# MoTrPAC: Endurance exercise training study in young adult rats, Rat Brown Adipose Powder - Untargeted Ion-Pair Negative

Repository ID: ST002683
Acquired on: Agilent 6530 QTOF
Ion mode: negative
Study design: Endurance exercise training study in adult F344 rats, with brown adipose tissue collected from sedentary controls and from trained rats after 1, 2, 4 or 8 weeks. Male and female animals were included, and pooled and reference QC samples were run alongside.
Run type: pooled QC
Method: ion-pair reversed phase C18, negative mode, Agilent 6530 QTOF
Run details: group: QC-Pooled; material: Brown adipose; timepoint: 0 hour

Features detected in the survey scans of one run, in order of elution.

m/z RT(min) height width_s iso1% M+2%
970.033 8.64 2.4e3 6 - -
529.003 8.64 2.3e3 15 - -
594.973 8.64 2.2e3 19 - -
1011.313 8.66 2.9e3 8 59 -
130.944 8.67 4.0e3 48 - -
299.006 8.67 3.1e3 26 - -
115.921 8.67 2.3e3 17 - -
685.966 8.71 3.4e3 14 - -
141.017 8.71 2.7e3 25 - -
786.198 8.72 5.1e3 6 32 16
259.023 8.72 2.7e3 9 - -
161.914 8.76 4.6e3 23 - -
59.014 8.76 3.7e3 17 - -
381.010 8.76 3.1e3 27 - -
219.978 8.77 3.7e3 25 - -
116.929 8.77 2.5e3 50 - -
379.048 8.81 2.5e3 8 - -
217.003 8.82 6.5e3 26 - -
222.952 8.84 2.8e3 14 - -
243.899 8.84 2.2e3 10 - -
143.991 8.87 3.8e3 23 - -
225.926 8.87 3.7e3 23 - -
280.159 8.87 3.0e3 22 - -
245.034 8.92 2.4e3 10 - -
328.045 9.01 9.9e3 6 - -
602.090 9.01 9.7e3 6 26 26
582.191 9.01 5.5e3 6 25 -
956.182 9.01 2.9e3 6 47 -
940.199 9.04 6.1e3 4 40 -
457.053 9.04 3.5e3 7 - -
734.066 9.04 3.1e3 11 - -
962.185 9.04 2.2e3 5 - -
711.070 9.06 1.1e4 9 38 24
980.189 9.06 4.9e3 10 49 26
718.150 9.06 4.2e3 8 42 -
1069.205 9.06 3.5e3 8 - -
928.213 9.06 2.8e3 5 73 27
652.171 9.07 3.9e3 8 37 22
844.359 9.07 2.8e3 8 47 -
917.221 9.07 2.7e3 4 - -
272.089 9.07 2.2e3 5 - -
305.069 9.09 4.4e3 5 31 -
669.060 9.09 2.6e3 7 49 -
667.064 9.11 5.8e3 9 - -
779.217 9.11 4.9e3 7 31 -
671.075 9.11 2.6e3 10 - -
795.179 9.12 1.0e4 6 34 17
1166.273 9.12 4.9e3 5 47 47
656.110 9.12 4.8e3 10 59 -
395.088 9.12 3.9e3 7 - -
826.110 9.12 2.3e3 7 44 -
386.096 9.12 2.2e3 6 - -
1188.256 9.14 2.7e3 6 72 43
817.160 9.14 2.4e3 6 - -
576.105 9.16 4.3e3 6 35 -
342.005 9.16 3.4e3 4 - -
201.996 9.16 3.1e3 5 - -
221.004 9.16 2.6e3 4 - -
716.176 9.16 2.3e3 5 - -
146.966 9.17 1.0e4 5 - -
391.048 9.17 6.8e3 5 - -
272.994 9.17 3.2e3 4 - -
966.209 9.17 2.4e3 6 - -
214.987 9.17 2.3e3 6 - -
223.978 9.17 2.3e3 4 - -
338.066 9.19 5.2e3 5 - -
587.078 9.19 2.7e3 4 - -
350.037 9.21 6.3e3 5 - -
1033.216 9.21 6.0e3 5 53 -
987.170 9.21 5.5e3 5 - -
194.049 9.21 4.3e3 6 - -
435.054 9.21 4.1e3 8 - -
798.114 9.21 3.8e3 3 - -
1009.151 9.21 3.5e3 5 - -
776.133 9.22 4.6e3 5 30 -
565.098 9.22 3.9e3 4 - -
979.163 9.22 3.4e3 7 - -
1198.203 9.22 3.2e3 5 - -
516.114 9.22 2.3e3 7 - -
629.135 9.24 1.1e4 6 27 -
176.936 9.24 1.1e4 5 - -
1054.676 9.24 1.0e4 5 18 -
1170.682 9.24 1.0e4 5 30 -
1065.164 9.24 9.2e3 5 73 -
1160.193 9.24 8.2e3 5 25 16
949.159 9.24 7.1e3 5 74 -
881.085 9.24 6.7e3 6 24 -
523.013 9.24 5.1e3 7 - -
970.637 9.24 4.7e3 5 - -
923.103 9.24 4.1e3 5 - -
120.981 9.24 3.5e3 7 - -
519.041 9.24 3.0e3 6 - -
536.069 9.24 3.0e3 6 - -
1058.153 9.24 2.7e3 5 44 -
959.645 9.26 9.4e3 5 62 -
192.018 9.26 8.9e3 6 - -
1036.162 9.26 6.9e3 5 28 18
1171.185 9.26 6.7e3 5 21 -
1181.673 9.26 6.4e3 5 20 -
557.092 9.26 6.3e3 9 - -
403.054 9.26 6.1e3 6 - -
311.977 9.26 5.8e3 8 - -
1092.120 9.26 5.7e3 7 35 22
854.127 9.26 5.3e3 5 - -
163.937 9.26 5.3e3 10 - -
232.010 9.26 4.9e3 8 - -
670.049 9.26 4.6e3 8 25 -
718.150 9.26 3.6e3 6 - -
1114.104 9.26 3.6e3 6 - -
1076.658 9.26 3.4e3 5 - -
1182.178 9.26 3.4e3 5 - -
309.954 9.26 3.3e3 6 - -
1087.147 9.26 2.4e3 4 69 -
676.064 9.27 9.4e3 8 - -
295.006 9.27 4.0e3 9 - -
1120.119 9.27 4.0e3 8 42 -
903.067 9.27 2.8e3 8 - -
1076.348 9.27 2.6e3 6 - -
506.042 9.27 2.6e3 9 - -
768.128 9.29 4.8e3 9 - -
909.083 9.29 3.7e3 8 36 -
865.314 9.29 2.9e3 7 35 -
198.918 9.29 2.4e3 7 - -
761.040 9.29 2.4e3 4 - -
558.088 9.29 2.2e3 7 - -
1035.212 9.31 8.6e3 5 40 -
1057.189 9.31 5.4e3 6 - -
181.947 9.31 4.8e3 9 - -
124.984 9.31 4.1e3 6 - -
528.025 9.31 4.1e3 9 - -
857.066 9.31 3.5e3 6 - -
824.177 9.32 1.1e4 5 - -
646.031 9.32 9.3e3 5 19 -
396.021 9.32 9.1e3 6 - -
846.157 9.32 8.9e3 5 33 10
189.031 9.32 4.7e3 4 - -
635.121 9.32 4.6e3 5 32 -
145.041 9.32 4.1e3 5 - -
1140.180 9.32 3.6e3 5 69 -
381.007 9.32 3.5e3 5 - -
668.013 9.32 3.2e3 5 - -
322.046 9.32 2.4e3 5 - -
398.023 9.32 2.2e3 4 - -
698.117 9.34 7.8e3 6 25 -
458.103 9.34 6.7e3 7 - -
815.107 9.34 6.5e3 5 - -
385.092 9.34 5.6e3 5 17 -
420.022 9.34 4.9e3 5 - -
837.089 9.34 3.8e3 5 - -
1049.139 9.34 3.1e3 4 52 -
904.123 9.34 2.6e3 8 - -
456.977 9.34 2.5e3 5 - -
626.051 9.36 4.1e3 5 26 -
689.048 9.36 3.7e3 4 - -
133.014 9.37 8.7e3 7 - -
809.102 9.37 5.9e3 6 23 -
622.070 9.37 5.7e3 7 29 -
911.134 9.37 3.6e3 6 45 -
497.021 9.37 2.8e3 6 - -
587.030 9.39 7.9e3 6 25 -
289.018 9.39 7.4e3 5 - -
423.039 9.39 3.4e3 5 31 -
839.094 9.41 9.0e3 7 24 -
1194.112 9.41 6.5e3 5 39 20
707.016 9.41 5.1e3 7 25 -
706.001 9.41 4.3e3 7 - -
798.012 9.41 3.3e3 7 27 -
861.078 9.41 2.7e3 6 - -
953.136 9.41 2.4e3 9 60 -
842.170 9.41 2.2e3 13 - -
713.034 9.42 1.1e4 7 26 -
678.096 9.42 1.1e4 6 31 -
691.051 9.42 7.8e3 6 - -
704.042 9.42 3.2e3 6 - -
785.101 9.42 3.1e3 8 29 -
710.059 9.42 2.6e3 7 - -
744.108 9.44 7.6e3 12 36 -
769.141 9.44 4.4e3 8 - -
720.115 9.44 3.8e3 11 26 -
748.121 9.44 3.1e3 6 - -
706.091 9.46 8.2e3 7 48 -
224.023 9.46 6.6e3 5 - -
535.037 9.46 4.0e3 6 - -
843.106 9.46 3.1e3 9 41 -
853.086 9.46 3.0e3 4 - -
246.005 9.46 2.2e3 6 - -
1015.098 9.47 8.0e3 5 41 25
503.058 9.47 5.5e3 7 - -
752.074 9.47 5.3e3 6 44 -
728.073 9.47 4.6e3 7 48 -
316.034 9.47 4.1e3 7 - -
124.008 9.47 3.6e3 6 - -
421.024 9.47 3.4e3 6 - -
1037.081 9.47 2.7e3 5 45 34
453.077 9.47 2.6e3 5 - -
614.129 9.47 2.5e3 5 - -
1117.130 9.47 2.4e3 5 59 44
1093.131 9.47 2.3e3 5 63 -
408.016 9.49 9.7e3 6 - -
782.145 9.49 9.1e3 7 32 11
